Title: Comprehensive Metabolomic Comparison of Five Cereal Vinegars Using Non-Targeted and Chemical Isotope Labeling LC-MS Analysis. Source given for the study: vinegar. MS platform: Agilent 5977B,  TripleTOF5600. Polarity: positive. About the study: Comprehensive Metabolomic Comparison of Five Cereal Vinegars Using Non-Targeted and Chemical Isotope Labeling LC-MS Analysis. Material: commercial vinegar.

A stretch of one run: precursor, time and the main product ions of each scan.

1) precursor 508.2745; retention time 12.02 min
mass/charge,Height
86.0980,28
120.0788,17
143.1186,41
155.0795,52
166.0874,20
171.1195,17
210.1152,11
210.1305,15
212.1038,100
297.1958,40
315.2006,90
343.1950,71
376.2138,15
462.2706,8

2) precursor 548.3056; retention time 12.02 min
mass/charge,Height
70.0667,16
86.0956,9
201.1235,5
248.0968,4
250.0345,4
270.0461,1
279.1360,100
292.1279,6
320.1542,3
350.1343,6
392.2165,22
410.1515,7
456.1848,4
527.2402,6

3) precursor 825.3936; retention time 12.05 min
mass/charge,Height
217.1326,8
257.1204,11
337.1519,18
338.1514,10
354.1801,10
438.2079,7
465.2128,15
466.2166,29
563.2641,8
682.3206,8
682.3515,17
709.3187,7
710.3372,100
825.3886,97

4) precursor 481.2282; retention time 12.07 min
mass/charge,Height
86.0984,23
137.0593,100
193.0677,9
233.0667,10
253.0835,21
265.0838,37
271.0995,17
285.1118,26
297.1118,47
298.1378,19
313.1062,9
421.1704,14
433.1543,9
433.1754,10

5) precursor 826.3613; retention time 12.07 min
mass/charge,Height
199.1076,7
227.1033,26
245.1136,43
356.1606,6
374.1680,22
425.2139,7
453.2004,18
471.2069,33
554.2446,8
582.2540,73
618.2726,13
711.3390,8
808.3282,6
826.3591,100

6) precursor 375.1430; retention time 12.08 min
mass/charge,Height
116.0709,16
137.0625,21
161.0583,43
165.0717,23
182.0713,17
193.0606,17
203.0717,20
221.0648,30
225.0881,26
253.0840,50
267.0999,25
285.1113,100
309.1090,21
327.1229,57

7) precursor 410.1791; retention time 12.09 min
mass/charge,Height
137.0585,34
147.0427,18
149.0582,17
161.0582,80
162.0672,18
203.0709,44
221.0797,28
225.0891,12
233.0769,15
253.0892,12
285.1131,67
297.1140,23
325.1089,31
327.1220,100

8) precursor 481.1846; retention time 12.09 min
mass/charge,Height
86.0975,17
122.0352,8
137.0606,100
165.0672,14
209.0912,7
237.1011,8
250.0618,11
251.0740,10
265.0885,36
285.1124,39
297.1081,41
298.1447,13
401.1479,16
433.1580,16

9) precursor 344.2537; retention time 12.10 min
mass/charge,Height
55.0570,8
70.0674,4
72.0826,59
86.0979,91
132.1016,4
157.0977,2
157.1654,2
173.1257,4
185.0985,2
185.1647,100
213.1597,33
231.1670,16
247.1633,2
303.1322,2

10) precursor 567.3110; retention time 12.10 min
mass/charge,Height
70.0674,11
183.1451,5
229.1546,100
240.1000,11
311.1668,8
328.2217,7
339.1556,8
339.1803,5
391.0917,5
436.2240,6
452.2328,5
549.2297,6
549.2992,8
567.3084,24

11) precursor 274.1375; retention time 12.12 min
mass/charge,Height
51.0324,9
83.0507,3
115.0509,7
131.0822,11
152.0596,11
171.0325,12
173.0511,28
201.0446,100
210.0842,4
274.1335,5

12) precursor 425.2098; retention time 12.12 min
mass/charge,Height
72.0814,10
86.0999,11
140.1354,4
140.1481,13
150.0544,9
168.1389,13
185.1645,3
197.1304,17
213.1639,100
214.1249,11
219.0482,7
266.1257,8
312.1580,13
407.2908,30

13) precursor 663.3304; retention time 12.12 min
mass/charge,Height
86.0991,28
116.0725,18
199.1089,21
227.1012,100
294.1715,46
332.1474,28
342.1399,28
353.1602,21
380.1848,22
393.2362,60
399.2423,23
452.2203,32
548.2563,80
548.2985,27

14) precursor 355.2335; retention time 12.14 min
mass/charge,Height
73.0482,28
84.0442,29
86.0980,100
110.0713,15
120.0838,18
131.1181,25
146.0572,35
146.0653,18
152.1004,18
197.1076,15
197.1205,41
197.1338,31
225.1230,33
266.9975,87

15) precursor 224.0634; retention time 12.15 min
mass/charge,Height
82.9831,5
133.0111,8
134.0153,21
135.0277,13
139.0087,4
161.9592,22
163.9680,6
189.9857,4
190.9970,8
192.0032,62
207.0284,6
207.0341,10
208.0327,100

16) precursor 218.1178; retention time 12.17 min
mass/charge,Height
55.0594,7
70.0711,11
77.0367,3
84.0819,26
91.0568,5
94.0658,3
99.0481,36
103.0579,15
120.0827,61
128.1026,4
132.9735,11
133.0631,27
156.1012,33
200.1290,100

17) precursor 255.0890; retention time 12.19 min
mass/charge,Height
70.0678,79
81.9579,20
84.0465,100
108.0068,23
120.0799,26
121.9946,45
124.0060,25
136.0074,82
151.9992,39
153.0309,50
154.0163,35
158.0234,23
188.0361,84
240.0645,63

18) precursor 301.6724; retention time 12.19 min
mass/charge,Height
70.0672,100
71.0695,9
84.0472,19
86.0974,15
120.0791,19
130.0519,14
183.1527,16
199.1213,7
211.1365,14
211.1469,11
212.1476,9
217.1335,16
227.1004,7
244.1234,10

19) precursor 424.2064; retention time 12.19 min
mass/charge,Height
72.0482,17
84.0466,8
86.0970,26
97.0308,6
118.0540,17
120.0792,14
145.0540,5
166.0829,13
185.1298,22
213.1252,9
231.1322,100
259.1279,35
406.1949,12
424.2091,9

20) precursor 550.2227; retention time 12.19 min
mass/charge,Height
139.0344,7
140.0411,3
188.0696,4
209.1171,2
237.0805,2
269.0929,2
269.1079,3
286.1035,99
287.1087,100
349.1841,4
364.2159,3
391.2142,3
478.2779,4
509.1751,5

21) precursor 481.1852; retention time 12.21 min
mass/charge,Height
137.0608,100
195.0782,10
224.0919,9
225.0918,16
265.0882,48
283.0946,12
285.1017,15
297.1112,36
361.1505,11
401.1394,19
421.1788,13
433.1448,17
433.1698,13
481.1791,26

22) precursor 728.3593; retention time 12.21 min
mass/charge,Height
70.0668,7
147.0758,8
213.1303,4
227.0962,11
233.1318,11
239.1269,5
244.1291,100
261.1205,7
322.1772,8
360.1870,5
407.1875,4
457.2368,4
504.2450,51
613.2634,7

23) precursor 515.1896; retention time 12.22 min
mass/charge,Height
209.0914,8
215.1392,5
279.1132,6
289.0916,5
348.1221,7
350.1185,25
368.1236,12
368.2211,12
372.1249,8
469.1846,18
477.1705,9
495.1735,45
497.1767,8
515.1943,100

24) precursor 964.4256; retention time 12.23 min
mass/charge,Height
346.1310,2
347.1371,1
396.1496,4
397.1500,1
397.1688,1
493.2052,67
494.2060,100
964.4210,39

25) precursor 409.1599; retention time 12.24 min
mass/charge,Height
69.0695,8
86.0992,13
91.0567,7
96.0490,9
120.0495,26
136.0776,55
137.0812,100
228.1069,14
249.1469,60
250.1634,41
350.1501,18

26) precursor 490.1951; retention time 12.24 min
mass/charge,Height
70.0681,40
120.0804,48
209.0872,53
249.0500,25
255.0793,41
263.1437,100
264.1407,20
285.0830,21
339.1012,46
368.1248,36
398.1169,29
465.1639,41
465.1895,95
490.1968,60

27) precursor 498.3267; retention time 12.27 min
mass/charge,Height
70.0661,35
84.0466,29
144.0998,23
199.1804,59
254.1484,67
255.1383,38
263.1401,100
271.0458,24
289.0575,25
355.2303,92
355.2517,27
382.0867,25
481.1464,30
481.1659,46

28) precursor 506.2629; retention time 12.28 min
mass/charge,Height
70.0664,4
86.0969,1
87.0994,1
234.0828,3
262.0771,3
263.1399,13
264.1405,23
280.0895,20
347.1626,11
375.1660,2
393.1650,7
393.1826,15
489.2307,1
506.2600,100

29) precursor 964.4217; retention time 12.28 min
mass/charge,Height
346.1384,4
347.1406,2
396.1616,3
397.1513,1
493.2063,97
494.2103,100
964.4239,31

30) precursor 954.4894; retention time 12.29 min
mass/charge,Height
209.0928,4
240.0968,6
245.1850,10
263.1389,100
325.1760,6
325.1923,6
353.1826,28
471.2256,58
483.2212,10
484.2266,11
484.2742,40
493.2052,4
515.1926,5
516.2001,7
